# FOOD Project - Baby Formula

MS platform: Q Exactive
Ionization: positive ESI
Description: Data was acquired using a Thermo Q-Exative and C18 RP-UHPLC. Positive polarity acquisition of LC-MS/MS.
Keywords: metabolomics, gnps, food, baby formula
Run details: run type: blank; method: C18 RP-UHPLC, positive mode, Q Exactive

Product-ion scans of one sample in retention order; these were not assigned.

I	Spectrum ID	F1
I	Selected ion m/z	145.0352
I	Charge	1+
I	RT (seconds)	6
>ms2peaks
84.960  1.00
122.019  0.57
102.970  0.22
121.966  0.15
120.981  0.08

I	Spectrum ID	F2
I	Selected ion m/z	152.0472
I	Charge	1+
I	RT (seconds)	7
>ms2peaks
152.047  1.00
59.073  0.27
58.066  0.17
128.019  0.15
111.968  0.14
100.024  0.07
129.979  0.07
70.942  0.05
129.020  0.04
105.003  0.04
113.964  0.04
86.992  0.03
84.960  0.03
118.035  0.02
107.049  0.02
146.029  0.01
130.017  0.01
89.059  0.01
88.952  0.01
92.950  0.01
97.008  0.01

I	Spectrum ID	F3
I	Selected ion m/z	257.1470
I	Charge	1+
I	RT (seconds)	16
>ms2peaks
89.060  1.00
140.068  0.87
133.086  0.61
239.149  0.51
240.153  0.12
177.112  0.08
257.146  0.07
90.063  0.07
151.096  0.06
195.123  0.06
134.089  0.06

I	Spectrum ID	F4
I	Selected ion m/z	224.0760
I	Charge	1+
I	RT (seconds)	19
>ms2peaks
201.060  1.00
199.044  0.71
142.982  0.55
171.013  0.55
113.964  0.20
116.966  0.19
159.969  0.17
144.997  0.16
141.958  0.16
155.975  0.15
173.029  0.10
156.997  0.08
131.974  0.08
200.972  0.06
202.061  0.06
177.956  0.05
200.064  0.04
130.982  0.04
224.076  0.04

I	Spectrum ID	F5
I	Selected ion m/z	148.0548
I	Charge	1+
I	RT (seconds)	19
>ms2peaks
84.960  1.00
97.008  0.68
120.024  0.35
102.970  0.21
88.953  0.17
148.055  0.09
121.017  0.09
56.965  0.09
78.997  0.08
120.981  0.08
103.007  0.07
88.076  0.05
125.039  0.05
105.033  0.04

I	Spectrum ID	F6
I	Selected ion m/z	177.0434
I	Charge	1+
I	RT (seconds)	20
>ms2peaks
84.960  1.00
99.003  0.18
131.974  0.18
102.970  0.18
97.008  0.13
120.981  0.08
149.985  0.07
113.964  0.07
125.003  0.07
150.014  0.06
88.953  0.06
128.951  0.06
115.979  0.05
149.012  0.05
126.998  0.04

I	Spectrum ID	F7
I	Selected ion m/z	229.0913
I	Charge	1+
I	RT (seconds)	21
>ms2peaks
201.060  1.00
199.044  0.63
171.013  0.51
142.982  0.50
113.964  0.32
159.969  0.32
141.959  0.28
116.966  0.20
128.951  0.19
144.997  0.14
155.975  0.12
131.974  0.11
146.961  0.10
201.024  0.09
156.998  0.09
200.973  0.07
144.961  0.07
173.028  0.07
202.062  0.06
177.957  0.06
200.064  0.06
172.992  0.05
72.937  0.04

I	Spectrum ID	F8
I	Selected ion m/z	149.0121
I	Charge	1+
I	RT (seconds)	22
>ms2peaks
84.960  1.00
97.008  0.31
122.019  0.29
99.003  0.25
102.970  0.22
120.024  0.16
120.981  0.09
56.965  0.06
121.017  0.05
105.033  0.05
103.007  0.05
88.953  0.05
78.997  0.05

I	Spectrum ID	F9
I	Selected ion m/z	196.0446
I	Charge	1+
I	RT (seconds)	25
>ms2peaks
171.013  1.00
173.029  0.92
142.982  0.91
138.066  0.33
116.966  0.29
89.060  0.27
113.964  0.19
131.974  0.12
172.954  0.10
144.997  0.08
133.086  0.07
172.977  0.07
131.951  0.06
141.986  0.06
170.017  0.06

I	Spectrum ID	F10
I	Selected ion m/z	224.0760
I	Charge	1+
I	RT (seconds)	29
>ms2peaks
201.060  1.00
199.044  0.73
142.982  0.57
171.013  0.50
144.961  0.47
201.024  0.46
116.966  0.40
172.992  0.35
155.975  0.20
144.997  0.19
113.964  0.18
159.969  0.17
141.959  0.14
200.973  0.14
173.029  0.11
177.956  0.11
156.998  0.07
131.974  0.07
156.983  0.06
202.062  0.05
130.982  0.05
126.951  0.04
200.064  0.04

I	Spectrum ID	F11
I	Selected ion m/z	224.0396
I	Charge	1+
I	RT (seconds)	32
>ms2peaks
144.961  1.00
201.024  0.98
172.992  0.77
201.060  0.65
116.966  0.56
142.982  0.45
199.044  0.44
141.959  0.41
113.964  0.40
155.975  0.39
159.969  0.39
171.013  0.34
200.973  0.32
177.956  0.21
131.974  0.14
144.998  0.14
156.983  0.12
183.013  0.08
173.029  0.07
126.951  0.07
153.959  0.06
143.965  0.06
137.964  0.06
202.026  0.05
165.055  0.05
156.998  0.05
132.959  0.05
72.937  0.05

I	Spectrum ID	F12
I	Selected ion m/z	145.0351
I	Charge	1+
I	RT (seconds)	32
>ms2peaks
84.960  1.00
122.019  0.64
102.970  0.21
121.966  0.17
120.981  0.09
97.008  0.04
